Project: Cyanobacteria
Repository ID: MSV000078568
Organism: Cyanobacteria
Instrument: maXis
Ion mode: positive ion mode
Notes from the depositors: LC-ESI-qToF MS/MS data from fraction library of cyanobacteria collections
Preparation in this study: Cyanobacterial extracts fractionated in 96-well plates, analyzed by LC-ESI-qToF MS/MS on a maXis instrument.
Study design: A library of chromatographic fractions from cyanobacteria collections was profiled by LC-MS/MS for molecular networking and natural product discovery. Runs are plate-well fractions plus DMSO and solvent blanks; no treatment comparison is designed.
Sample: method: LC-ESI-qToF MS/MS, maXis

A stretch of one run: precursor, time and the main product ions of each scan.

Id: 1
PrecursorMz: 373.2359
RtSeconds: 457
peak_list:
  135.049: 5
  164.083: 6
  164.967: 5
  193.083: 11
  205.083: 100
  206.083: 23
  215.137: 12
  272.143: 8
  281.242: 7
  352.359: 5
  355.236: 11
  371.164: 7
  371.257: 9
  373.233: 35

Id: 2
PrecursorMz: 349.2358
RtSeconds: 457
peak_list:
  175.106: 21
  209.114: 48
  221.114: 20
  267.161: 52
  268.169: 14
  273.178: 17
  285.174: 40
  286.177: 11
  303.183: 19
  315.117: 10
  331.235: 15
  347.213: 10
  347.256: 100
  349.231: 27

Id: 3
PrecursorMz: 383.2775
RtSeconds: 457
peak_list:
  155.030: 55
  211.205: 20
  229.213: 29
  247.223: 16
  248.186: 31
  267.161: 40
  285.175: 24
  286.719: 15
  303.184: 16
  317.243: 20
  318.248: 17
  335.257: 59
  336.253: 25
  383.272: 100

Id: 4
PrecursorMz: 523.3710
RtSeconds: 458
peak_list:
  135.134: 8
  137.136: 6
  159.082: 6
  209.033: 7
  235.173: 7
  269.191: 10
  270.202: 6
  273.180: 100
  274.181: 20
  274.251: 6
  370.259: 7
  376.307: 8
  521.288: 7
  523.370: 47

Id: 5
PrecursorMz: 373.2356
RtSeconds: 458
peak_list:
  103.958: 7
  121.031: 8
  144.980: 7
  179.067: 11
  205.083: 100
  206.086: 17
  207.089: 7
  215.148: 8
  216.144: 8
  245.112: 12
  371.156: 9
  371.222: 8
  371.255: 37
  373.235: 30

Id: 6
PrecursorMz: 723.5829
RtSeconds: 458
peak_list:
  205.084: 22
  267.162: 99
  273.179: 18
  285.172: 37
  286.176: 18
  303.184: 17
  343.224: 14
  365.263: 15
  373.233: 22
  495.371: 100
  496.373: 33
  513.383: 20
  721.383: 15
  721.468: 29

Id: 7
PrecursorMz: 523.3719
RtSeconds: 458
peak_list:
  151.075: 11
  157.075: 11
  205.198: 10
  229.075: 10
  258.147: 10
  273.179: 100
  274.182: 27
  275.183: 12
  296.207: 13
  312.234: 12
  425.267: 11
  517.410: 13
  521.309: 11
  523.369: 96

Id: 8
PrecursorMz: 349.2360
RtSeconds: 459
peak_list:
  219.103: 9
  221.115: 11
  267.165: 19
  271.165: 9
  273.182: 27
  285.172: 18
  286.178: 10
  303.185: 12
  331.218: 10
  332.226: 9
  333.236: 12
  347.197: 11
  347.255: 100
  349.238: 32

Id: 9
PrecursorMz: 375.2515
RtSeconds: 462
peak_list:
  153.050: 6
  163.146: 4
  165.053: 13
  173.129: 4
  205.044: 5
  264.212: 4
  297.189: 5
  299.168: 4
  315.237: 5
  332.713: 4
  337.162: 5
  353.252: 4
  373.234: 10
  375.250: 100

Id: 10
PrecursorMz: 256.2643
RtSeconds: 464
peak_list:
  98.072: 8
  112.968: 6
  134.965: 6
  139.989: 5
  140.069: 6
  144.140: 6
  159.109: 7
  159.977: 6
  167.146: 6
  182.099: 5
  219.924: 7
  223.138: 8
  247.117: 7
  256.263: 100

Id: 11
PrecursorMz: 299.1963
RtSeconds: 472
peak_list:
  95.085: 7
  130.090: 8
  150.137: 7
  168.151: 7
  199.069: 7
  209.182: 7
  225.015: 8
  229.051: 6
  237.216: 14
  238.214: 9
  239.228: 7
  267.171: 7
  287.120: 7
  299.195: 100

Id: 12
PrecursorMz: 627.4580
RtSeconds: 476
peak_list:
  235.139: 8
  249.148: 9
  293.178: 13
  294.184: 8
  299.195: 100
  300.197: 12
  311.189: 11
  351.249: 24
  352.253: 6
  373.233: 49
  374.237: 12
  547.405: 7
  566.419: 6
  625.332: 6

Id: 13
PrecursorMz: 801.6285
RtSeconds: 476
peak_list:
  56.947: 4
  293.177: 83
  294.183: 20
  311.188: 39
  312.193: 11
  313.187: 5
  329.199: 8
  473.269: 6
  547.401: 100
  548.407: 21
  549.406: 9
  565.419: 8
  588.434: 4
  799.416: 4

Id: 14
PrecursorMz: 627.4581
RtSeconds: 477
peak_list:
  249.145: 16
  293.179: 16
  294.179: 8
  299.194: 100
  300.200: 28
  311.192: 10
  329.194: 12
  351.251: 20
  352.253: 10
  371.188: 15
  373.232: 45
  374.237: 15
  547.405: 16
  549.407: 7

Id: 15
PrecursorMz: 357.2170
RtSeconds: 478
peak_list:
  95.089: 10
  139.111: 8
  147.113: 9
  195.177: 13
  270.100: 9
  294.150: 10
  295.199: 8
  307.267: 10
  316.141: 10
  321.241: 54
  322.244: 8
  331.208: 11
  355.192: 9
  357.216: 100

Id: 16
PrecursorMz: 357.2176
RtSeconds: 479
peak_list:
  77.016: 4
  211.069: 4
  219.054: 4
  231.137: 4
  253.993: 4
  295.198: 4
  300.193: 4
  307.276: 4
  321.241: 30
  322.242: 8
  340.228: 4
  354.262: 6
  355.268: 5
  357.217: 100

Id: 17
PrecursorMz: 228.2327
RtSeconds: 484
peak_list:
  96.087: 8
  135.049: 9
  138.058: 8
  139.853: 9
  143.945: 8
  157.012: 7
  163.075: 7
  184.076: 7
  186.109: 9
  191.034: 10
  208.122: 7
  210.220: 12
  211.228: 8
  228.231: 100

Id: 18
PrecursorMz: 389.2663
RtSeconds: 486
peak_list:
  185.138: 8
  193.003: 7
  211.182: 9
  219.098: 16
  259.198: 9
  318.706: 8
  334.163: 9
  343.191: 11
  370.250: 8
  371.231: 8
  378.182: 7
  386.243: 8
  387.251: 9
  389.265: 100

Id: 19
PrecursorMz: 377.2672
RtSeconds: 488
peak_list:
  137.094: 9
  147.118: 9
  149.019: 9
  157.087: 11
  197.027: 8
  245.115: 8
  279.127: 10
  281.182: 9
  291.123: 9
  301.144: 9
  311.181: 9
  363.310: 9
  375.260: 12
  377.267: 100

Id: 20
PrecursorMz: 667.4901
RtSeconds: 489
peak_list:
  126.094: 7
  228.079: 8
  247.871: 7
  255.092: 8
  333.207: 7
  343.151: 8
  345.240: 100
  346.241: 31
  347.181: 8
  348.250: 9
  349.264: 8
  361.215: 7
  531.057: 8
  585.364: 12

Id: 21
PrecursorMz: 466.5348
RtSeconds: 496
peak_list:
  119.086: 9
  145.102: 10
  223.090: 11
  240.112: 9
  242.282: 9
  302.039: 9
  303.136: 16
  344.206: 10
  387.265: 13
  449.375: 10
  463.234: 10
  464.159: 11
  464.253: 11
  466.530: 100

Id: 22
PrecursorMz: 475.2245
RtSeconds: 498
peak_list:
  147.077: 6
  166.098: 6
  179.082: 6
  197.181: 6
  265.077: 6
  277.135: 6
  283.721: 6
  311.143: 6
  322.140: 8
  339.135: 100
  340.138: 15
  364.141: 6
  413.217: 6
  473.350: 8

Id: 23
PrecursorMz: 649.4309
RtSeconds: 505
peak_list:
  239.090: 19
  307.216: 12
  379.249: 17
  393.254: 10
  413.189: 10
  450.333: 23
  491.330: 25
  545.379: 30
  585.369: 11
  603.384: 10
  615.419: 38
  616.427: 23
  631.422: 11
  649.426: 100

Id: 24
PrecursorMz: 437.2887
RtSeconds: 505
peak_list:
  96.089: 11
  156.111: 11
  170.841: 14
  187.115: 10
  189.091: 10
  207.215: 9
  217.194: 10
  235.204: 13
  235.237: 12
  267.090: 11
  271.119: 10
  325.224: 10
  343.885: 12
  437.289: 100

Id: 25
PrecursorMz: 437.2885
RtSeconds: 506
peak_list:
  97.067: 3
  123.078: 5
  139.117: 5
  209.116: 4
  213.028: 4
  232.127: 4
  245.149: 4
  267.231: 8
  319.975: 4
  377.263: 10
  378.261: 10
  388.252: 6
  435.207: 4
  437.289: 100

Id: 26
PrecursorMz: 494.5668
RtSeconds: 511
peak_list:
  62.046: 10
  124.946: 9
  169.048: 8
  205.044: 8
  215.137: 8
  220.955: 9
  270.323: 10
  272.300: 8
  285.134: 9
  291.158: 9
  356.248: 8
  449.213: 8
  492.334: 12
  494.564: 100

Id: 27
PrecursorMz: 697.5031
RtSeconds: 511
peak_list:
  173.020: 8
  235.130: 40
  236.129: 27
  335.137: 9
  354.267: 8
  355.228: 100
  356.231: 14
  357.225: 22
  359.257: 14
  365.131: 14
  365.266: 99
  366.267: 16
  424.900: 16
  536.760: 13

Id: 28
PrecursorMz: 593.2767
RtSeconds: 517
peak_list:
  109.105: 8
  117.089: 7
  155.109: 8
  267.230: 8
  336.927: 8
  463.242: 10
  488.253: 11
  505.220: 13
  506.227: 10
  533.249: 42
  534.270: 11
  564.253: 12
  565.281: 14
  593.274: 100

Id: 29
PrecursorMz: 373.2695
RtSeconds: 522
peak_list:
  109.103: 6
  119.088: 8
  144.078: 6
  153.129: 7
  197.987: 6
  226.956: 7
  227.094: 6
  268.265: 6
  291.161: 7
  305.198: 10
  313.209: 6
  327.244: 8
  371.165: 7
  373.267: 100

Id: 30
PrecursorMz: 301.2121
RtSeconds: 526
peak_list:
  97.106: 7
  103.073: 7
  123.113: 8
  125.002: 8
  140.112: 10
  147.116: 7
  151.829: 8
  188.170: 7
  237.231: 8
  257.244: 21
  258.251: 57
  275.259: 13
  276.254: 10
  301.211: 100

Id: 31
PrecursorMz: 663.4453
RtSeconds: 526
peak_list:
  165.125: 8
  295.192: 12
  313.209: 10
  337.265: 12
  393.259: 15
  404.340: 15
  413.345: 10
  505.347: 67
  506.356: 27
  559.397: 17
  599.387: 9
  617.398: 18
  661.447: 26
  663.442: 100

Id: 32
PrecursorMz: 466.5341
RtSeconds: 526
peak_list:
  174.894: 9
  235.209: 6
  272.921: 6
  295.201: 13
  309.200: 6
  339.276: 6
  343.203: 7
  344.251: 6
  376.268: 6
  383.339: 7
  413.335: 7
  424.861: 8
  463.337: 6
  466.534: 100

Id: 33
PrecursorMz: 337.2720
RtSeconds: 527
peak_list:
  95.087: 5
  151.036: 6
  164.149: 6
  239.234: 5
  255.166: 5
  257.250: 4
  258.265: 5
  275.116: 4
  295.194: 23
  296.199: 8
  313.205: 18
  331.221: 7
  335.248: 7
  337.270: 100

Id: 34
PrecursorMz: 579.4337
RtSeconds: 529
peak_list:
  111.116: 5
  123.118: 3
  125.956: 3
  190.070: 4
  209.019: 4
  239.245: 4
  257.246: 3
  271.142: 4
  301.150: 5
  301.210: 100
  302.214: 23
  303.215: 4
  563.341: 3
  579.433: 69

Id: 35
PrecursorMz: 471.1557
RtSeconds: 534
peak_list:
  109.095: 4
  133.083: 5
  149.139: 5
  151.150: 4
  159.926: 5
  240.236: 4
  264.119: 4
  301.210: 4
  335.128: 4
  335.220: 13
  395.244: 5
  469.154: 80
  469.343: 5
  471.153: 100

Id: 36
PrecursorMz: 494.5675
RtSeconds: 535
peak_list:
  153.090: 8
  226.952: 11
  288.927: 9
  311.236: 8
  313.262: 7
  332.797: 7
  343.096: 8
  357.130: 8
  368.209: 8
  393.324: 8
  472.541: 7
  479.336: 13
  492.313: 7
  494.567: 100

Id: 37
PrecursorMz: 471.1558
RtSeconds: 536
peak_list:
  146.041: 8
  165.050: 7
  335.207: 7
  339.199: 9
  352.205: 8
  360.327: 8
  365.194: 8
  385.246: 8
  407.115: 8
  413.250: 8
  433.142: 9
  468.318: 13
  469.152: 87
  471.153: 100

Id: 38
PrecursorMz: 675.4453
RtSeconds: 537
peak_list:
  184.127: 4
  303.264: 4
  307.225: 3
  318.267: 5
  325.240: 3
  337.239: 14
  339.267: 5
  351.287: 100
  352.290: 8
  367.253: 4
  475.301: 13
  476.307: 6
  512.426: 4
  675.438: 15

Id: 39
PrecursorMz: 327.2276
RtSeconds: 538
peak_list:
  122.106: 10
  153.087: 10
  169.162: 10
  187.126: 13
  244.017: 13
  247.241: 11
  255.162: 10
  265.254: 11
  266.256: 10
  284.264: 10
  325.199: 12
  325.232: 10
  325.276: 11
  327.226: 100

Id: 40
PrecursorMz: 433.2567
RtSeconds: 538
peak_list:
  155.083: 5
  171.075: 5
  179.101: 5
  187.876: 6
  226.951: 5
  237.219: 6
  244.250: 5
  273.154: 6
  303.206: 6
  304.198: 5
  317.209: 5
  325.874: 5
  413.222: 6
  433.255: 100

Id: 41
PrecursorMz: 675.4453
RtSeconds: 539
peak_list:
  97.063: 14
  191.069: 11
  339.280: 13
  339.775: 18
  348.273: 20
  349.243: 11
  351.287: 100
  352.285: 16
  366.233: 13
  475.300: 73
  657.425: 12
  672.390: 18
  673.427: 16
  675.445: 50

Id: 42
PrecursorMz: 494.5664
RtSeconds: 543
peak_list:
  135.019: 7
  226.948: 6
  268.161: 8
  270.284: 7
  298.945: 6
  445.780: 6
  446.524: 7
  451.212: 6
  463.765: 6
  467.330: 7
  469.259: 7
  475.336: 6
  492.563: 6
  494.565: 100

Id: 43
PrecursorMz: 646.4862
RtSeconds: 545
peak_list:
  185.152: 56
  207.100: 92
  217.196: 100
  229.145: 87
  311.292: 57
  315.195: 54
  321.151: 56
  423.231: 62
  446.914: 62
  447.232: 74
  484.320: 58
  503.439: 57
  599.391: 56
  627.424: 58

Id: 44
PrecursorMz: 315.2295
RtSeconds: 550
peak_list:
  166.106: 10
  199.128: 11
  245.162: 8
  252.041: 8
  269.241: 7
  271.279: 7
  272.265: 12
  291.232: 6
  295.117: 8
  295.336: 6
  296.202: 7
  313.156: 7
  313.205: 12
  315.229: 100

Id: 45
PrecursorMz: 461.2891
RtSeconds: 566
peak_list:
  135.056: 9
  163.146: 8
  169.001: 9
  275.210: 8
  366.024: 9
  385.231: 9
  389.721: 8
  391.184: 9
  401.295: 9
  414.708: 9
  422.252: 9
  458.465: 8
  459.274: 11
  461.288: 100

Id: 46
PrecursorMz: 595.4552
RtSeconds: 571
peak_list:
  137.094: 3
  169.134: 3
  259.203: 3
  268.243: 3
  287.316: 3
  297.159: 3
  306.212: 3
  307.222: 3
  347.215: 3
  420.888: 3
  525.292: 4
  588.268: 3
  593.450: 4
  595.453: 100

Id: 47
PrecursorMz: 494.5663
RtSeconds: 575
peak_list:
  129.066: 3
  163.105: 3
  200.949: 3
  223.980: 4
  226.950: 10
  243.288: 4
  256.273: 3
  270.319: 3
  288.920: 9
  342.757: 3
  363.792: 3
  453.777: 7
  466.323: 3
  494.564: 100

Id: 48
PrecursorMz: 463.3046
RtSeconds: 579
peak_list:
  135.056: 4
  153.095: 3
  155.138: 3
  209.079: 5
  237.228: 3
  381.299: 3
  393.209: 3
  398.965: 3
  403.284: 3
  416.310: 3
  421.332: 3
  461.270: 3
  461.356: 3
  463.304: 100

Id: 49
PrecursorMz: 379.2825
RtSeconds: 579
peak_list:
  131.082: 2
  139.075: 3
  157.100: 3
  159.118: 6
  185.133: 3
  210.139: 3
  231.207: 3
  254.191: 3
  290.292: 3
  295.107: 3
  298.291: 3
  312.227: 3
  377.285: 3
  379.281: 100

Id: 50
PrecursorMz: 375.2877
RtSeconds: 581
peak_list:
  111.009: 13
  111.116: 12
  135.100: 13
  163.118: 14
  173.132: 11
  195.182: 13
  219.989: 11
  255.232: 17
  255.269: 47
  256.270: 12
  297.278: 20
  306.889: 12
  333.251: 14
  375.289: 100

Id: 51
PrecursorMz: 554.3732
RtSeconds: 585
peak_list:
  119.088: 9
  133.085: 9
  161.134: 9
  186.099: 9
  190.155: 10
  205.124: 10
  420.336: 8
  475.358: 8
  532.250: 8
  551.349: 15
  551.644: 14
  552.355: 19
  552.400: 8
  554.374: 100

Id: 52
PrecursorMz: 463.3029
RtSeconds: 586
peak_list:
  121.061: 45
  158.104: 43
  165.091: 100
  174.097: 75
  202.884: 66
  207.104: 56
  226.945: 66
  303.264: 51
  338.181: 44
  343.819: 43
  365.191: 48
  399.398: 58
  428.365: 76
  461.352: 58

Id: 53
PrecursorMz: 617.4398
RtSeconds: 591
peak_list:
  239.088: 17
  279.195: 23
  293.208: 25
  329.241: 21
  366.235: 24
  379.250: 21
  393.258: 14
  421.288: 15
  450.331: 30
  531.368: 16
  599.425: 44
  600.434: 15
  601.446: 15
  617.436: 100

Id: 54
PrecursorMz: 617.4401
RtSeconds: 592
peak_list:
  239.088: 15
  251.159: 7
  293.209: 10
  329.244: 9
  379.246: 9
  380.252: 7
  398.225: 9
  449.325: 12
  450.329: 18
  479.334: 18
  482.321: 10
  599.428: 27
  600.431: 17
  617.439: 100

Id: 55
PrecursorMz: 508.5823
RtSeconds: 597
peak_list:
  185.131: 11
  222.025: 9
  226.957: 8
  245.908: 9
  288.934: 9
  306.897: 10
  368.282: 8
  371.187: 8
  405.295: 9
  439.253: 8
  441.334: 17
  442.330: 8
  442.823: 11
  508.580: 100

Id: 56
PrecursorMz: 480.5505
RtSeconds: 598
peak_list:
  144.076: 8
  152.155: 8
  167.066: 8
  177.125: 6
  184.895: 8
  191.180: 7
  267.220: 8
  353.162: 6
  377.176: 7
  407.312: 7
  441.340: 10
  442.339: 7
  478.312: 7
  480.547: 100

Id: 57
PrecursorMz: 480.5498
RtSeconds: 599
peak_list:
  143.081: 5
  166.085: 6
  172.073: 7
  188.107: 7
  207.138: 6
  267.228: 6
  270.306: 5
  333.276: 6
  379.274: 6
  439.298: 6
  441.331: 9
  442.332: 14
  478.787: 5
  480.549: 100

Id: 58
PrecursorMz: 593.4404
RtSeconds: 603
peak_list:
  135.945: 5
  181.084: 5
  251.157: 6
  252.876: 6
  281.135: 6
  293.209: 7
  307.222: 7
  379.243: 6
  393.254: 7
  394.258: 5
  456.837: 6
  545.128: 5
  590.426: 6
  593.439: 100

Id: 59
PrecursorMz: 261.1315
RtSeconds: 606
peak_list:
  152.949: 8
  169.123: 6
  189.138: 6
  211.802: 5
  215.058: 8
  219.096: 6
  243.008: 7
  259.033: 7
  259.112: 12
  259.245: 8
  261.129: 100

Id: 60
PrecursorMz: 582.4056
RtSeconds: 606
peak_list:
  106.952: 8
  183.065: 9
  220.938: 9
  226.952: 15
  273.154: 9
  333.199: 11
  347.226: 11
  388.848: 9
  470.329: 9
  499.332: 13
  539.374: 9
  579.448: 13
  580.348: 10
  582.406: 100

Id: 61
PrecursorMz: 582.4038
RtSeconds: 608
peak_list:
  158.965: 9
  185.130: 11
  216.924: 10
  223.125: 9
  226.956: 9
  257.124: 11
  314.852: 10
  320.877: 9
  347.244: 10
  523.084: 9
  561.791: 10
  571.917: 17
  579.367: 17
  582.402: 100

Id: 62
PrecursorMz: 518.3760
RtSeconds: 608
peak_list:
  118.076: 23
  157.087: 21
  221.121: 22
  241.787: 23
  305.132: 46
  306.133: 27
  361.191: 100
  362.196: 44
  413.260: 25
  417.259: 62
  473.318: 57
  474.325: 32
  475.325: 29
  518.377: 25

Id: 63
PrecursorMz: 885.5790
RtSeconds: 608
peak_list:
  133.092: 4
  158.961: 5
  226.953: 5
  388.868: 4
  413.263: 37
  414.266: 5
  454.477: 4
  494.566: 19
  495.299: 100
  495.563: 12
  496.303: 16
  496.561: 7
  497.313: 4
  885.573: 10

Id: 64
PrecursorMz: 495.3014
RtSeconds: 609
peak_list:
  158.960: 2
  211.104: 2
  226.949: 9
  310.839: 2
  347.893: 2
  368.995: 2
  401.899: 2
  414.272: 3
  441.294: 2
  463.970: 2
  471.797: 2
  481.089: 2
  492.552: 4
  495.299: 100

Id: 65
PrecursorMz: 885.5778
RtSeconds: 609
peak_list:
  226.955: 6
  229.075: 6
  233.156: 5
  301.137: 7
  362.924: 5
  413.267: 21
  414.272: 13
  430.260: 5
  494.563: 29
  495.298: 100
  495.567: 12
  496.302: 40
  497.309: 10
  885.580: 8

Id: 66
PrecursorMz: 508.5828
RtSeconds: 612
peak_list:
  109.109: 7
  110.109: 10
  202.065: 6
  226.956: 7
  256.304: 7
  303.947: 7
  306.893: 6
  313.187: 6
  321.751: 6
  465.390: 6
  491.397: 8
  505.522: 9
  506.547: 7
  508.579: 100

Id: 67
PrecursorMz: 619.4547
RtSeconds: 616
peak_list:
  226.953: 17
  333.221: 12
  379.246: 14
  443.326: 13
  449.325: 12
  490.357: 15
  531.363: 60
  532.365: 29
  601.444: 23
  602.433: 24
  617.369: 12
  617.434: 22
  617.453: 19
  619.455: 100

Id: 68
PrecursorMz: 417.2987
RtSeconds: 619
peak_list:
  129.990: 6
  147.005: 6
  149.025: 7
  172.113: 5
  184.892: 5
  237.225: 5
  239.090: 5
  279.996: 5
  349.182: 6
  357.276: 5
  382.654: 5
  414.275: 5
  414.976: 5
  417.298: 100

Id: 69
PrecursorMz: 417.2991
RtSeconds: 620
peak_list:
  131.084: 4
  149.024: 4
  243.942: 4
  292.912: 4
  303.261: 4
  312.765: 4
  321.180: 4
  336.397: 4
  350.303: 4
  357.285: 4
  358.283: 4
  379.281: 4
  398.424: 4
  417.297: 100

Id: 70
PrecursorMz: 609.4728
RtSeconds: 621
peak_list:
  135.002: 11
  239.092: 11
  282.267: 12
  307.193: 13
  308.241: 11
  339.213: 11
  409.306: 14
  443.215: 11
  479.396: 12
  541.384: 13
  567.404: 15
  607.362: 17
  607.452: 57
  609.468: 100

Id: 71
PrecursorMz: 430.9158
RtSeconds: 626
peak_list:
  119.086: 12
  158.963: 11
  176.120: 9
  226.952: 100
  239.176: 9
  294.940: 10
  383.361: 19
  393.355: 21
  411.363: 55
  428.286: 19
  429.246: 17
  429.282: 13
  429.316: 11
  429.371: 38

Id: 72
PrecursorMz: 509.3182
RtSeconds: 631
peak_list:
  226.951: 67
  267.289: 20
  306.894: 26
  308.902: 26
  315.153: 20
  358.155: 23
  363.808: 23
  371.157: 25
  372.160: 30
  465.377: 22
  507.328: 49
  507.382: 32
  507.801: 38
  509.317: 100

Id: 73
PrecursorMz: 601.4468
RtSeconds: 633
peak_list:
  158.966: 11
  226.952: 33
  237.060: 10
  266.966: 12
  293.205: 10
  294.140: 10
  311.226: 10
  558.554: 18
  565.325: 11
  571.674: 10
  576.644: 11
  598.360: 9
  599.440: 10
  601.446: 100

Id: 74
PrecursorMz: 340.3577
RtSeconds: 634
peak_list:
  173.072: 5
  190.904: 5
  193.052: 5
  209.122: 6
  237.231: 5
  268.262: 5
  301.143: 5
  322.240: 5
  323.216: 6
  338.343: 12
  340.358: 100

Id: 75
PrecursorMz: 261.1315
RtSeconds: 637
peak_list:
  127.135: 5
  130.053: 7
  140.996: 5
  164.961: 6
  174.123: 6
  177.822: 5
  219.109: 6
  240.093: 5
  241.115: 5
  247.138: 8
  259.026: 6
  259.114: 8
  259.292: 5
  261.130: 100

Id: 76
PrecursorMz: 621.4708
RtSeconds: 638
peak_list:
  153.054: 13
  293.200: 23
  351.212: 12
  352.240: 13
  379.249: 62
  421.292: 20
  435.303: 14
  449.319: 13
  532.370: 14
  603.459: 14
  619.364: 17
  619.401: 14
  619.453: 15
  621.471: 100

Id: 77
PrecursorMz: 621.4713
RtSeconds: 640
peak_list:
  226.951: 6
  293.206: 7
  294.211: 7
  379.245: 20
  380.250: 6
  421.293: 5
  463.338: 6
  519.365: 22
  520.368: 15
  603.451: 7
  604.473: 6
  619.384: 5
  619.448: 6
  621.469: 100

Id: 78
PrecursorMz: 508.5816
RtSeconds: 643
peak_list:
  171.038: 6
  182.906: 6
  207.112: 6
  226.945: 6
  306.895: 6
  316.309: 6
  385.239: 6
  389.088: 6
  438.231: 5
  441.293: 33
  442.311: 12
  506.297: 6
  506.545: 6
  508.580: 100

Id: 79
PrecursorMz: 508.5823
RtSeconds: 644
peak_list:
  138.065: 7
  177.096: 6
  184.885: 6
  201.049: 5
  271.313: 6
  306.897: 6
  371.168: 7
  441.297: 26
  442.301: 9
  459.179: 6
  470.373: 6
  505.383: 12
  506.387: 6
  508.581: 100

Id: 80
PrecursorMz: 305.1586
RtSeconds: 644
peak_list:
  90.976: 6
  135.054: 6
  158.962: 6
  238.909: 15
  289.165: 8
  303.103: 12
  303.137: 7
  303.188: 5
  305.158: 100

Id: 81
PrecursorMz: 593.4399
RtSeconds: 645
peak_list:
  211.057: 14
  225.073: 6
  252.877: 8
  309.156: 5
  320.867: 5
  324.234: 5
  379.246: 7
  380.249: 5
  393.261: 7
  479.344: 6
  525.294: 5
  590.442: 5
  591.417: 5
  593.439: 100

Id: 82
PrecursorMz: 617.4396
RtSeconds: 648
peak_list:
  216.110: 16
  226.952: 13
  278.938: 16
  293.204: 13
  421.296: 17
  441.301: 16
  467.360: 15
  479.335: 13
  491.334: 100
  492.340: 27
  545.370: 17
  578.448: 20
  615.436: 18
  617.433: 17

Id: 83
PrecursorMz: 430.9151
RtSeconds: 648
peak_list:
  129.988: 7
  158.967: 20
  164.073: 8
  182.892: 7
  205.084: 8
  226.952: 100
  227.959: 16
  311.297: 15
  385.337: 7
  428.301: 19
  428.348: 7
  428.409: 9
  429.160: 12
  429.321: 12

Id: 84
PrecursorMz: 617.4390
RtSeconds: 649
peak_list:
  135.130: 9
  209.122: 9
  217.197: 10
  235.205: 8
  253.871: 8
  333.237: 16
  405.268: 12
  407.278: 9
  491.338: 100
  517.338: 14
  602.456: 9
  614.343: 10
  615.399: 9
  617.442: 10

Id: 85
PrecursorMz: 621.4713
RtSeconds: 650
peak_list:
  211.056: 7
  267.125: 5
  323.220: 4
  335.179: 8
  405.257: 6
  420.782: 4
  476.342: 6
  491.333: 56
  492.338: 18
  545.390: 6
  601.436: 5
  618.429: 7
  619.453: 58
  621.469: 100

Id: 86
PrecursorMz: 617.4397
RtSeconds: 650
peak_list:
  211.061: 33
  226.950: 33
  267.116: 20
  335.178: 22
  376.249: 20
  392.259: 24
  475.337: 31
  476.347: 22
  491.332: 100
  601.442: 28
  603.461: 22
  613.355: 21
  614.470: 20
  617.434: 63

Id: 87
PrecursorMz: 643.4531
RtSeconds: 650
peak_list:
  147.036: 7
  183.102: 7
  203.139: 7
  226.954: 11
  283.268: 7
  424.882: 8
  639.412: 15
  639.561: 7
  640.442: 100
  640.607: 7
  640.948: 67
  641.443: 67
  641.578: 10
  641.945: 34

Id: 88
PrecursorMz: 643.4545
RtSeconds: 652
peak_list:
  154.902: 8
  283.262: 10
  305.171: 9
  326.887: 9
  335.218: 9
  505.348: 9
  607.871: 8
  633.374: 8
  640.442: 100
  640.618: 8
  640.943: 64
  641.342: 13
  641.443: 60
  641.939: 13

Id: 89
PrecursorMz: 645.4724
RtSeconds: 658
peak_list:
  226.945: 17
  345.234: 13
  347.256: 10
  364.172: 11
  445.284: 9
  481.262: 10
  514.377: 9
  547.387: 14
  555.384: 11
  598.395: 9
  628.286: 8
  641.955: 15
  643.447: 13
  645.471: 100

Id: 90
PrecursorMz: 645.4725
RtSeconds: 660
peak_list:
  158.964: 13
  269.255: 10
  297.176: 8
  323.225: 9
  327.079: 9
  331.231: 8
  355.197: 9
  357.222: 9
  392.248: 10
  454.776: 9
  473.980: 10
  627.469: 8
  643.479: 21
  645.469: 100

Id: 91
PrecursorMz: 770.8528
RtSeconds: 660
peak_list:
  158.963: 19
  184.887: 14
  188.985: 13
  214.942: 15
  221.110: 14
  226.952: 100
  251.164: 12
  362.931: 23
  430.920: 21
  439.771: 18
  498.903: 37
  566.889: 13
  634.875: 30
  702.865: 17
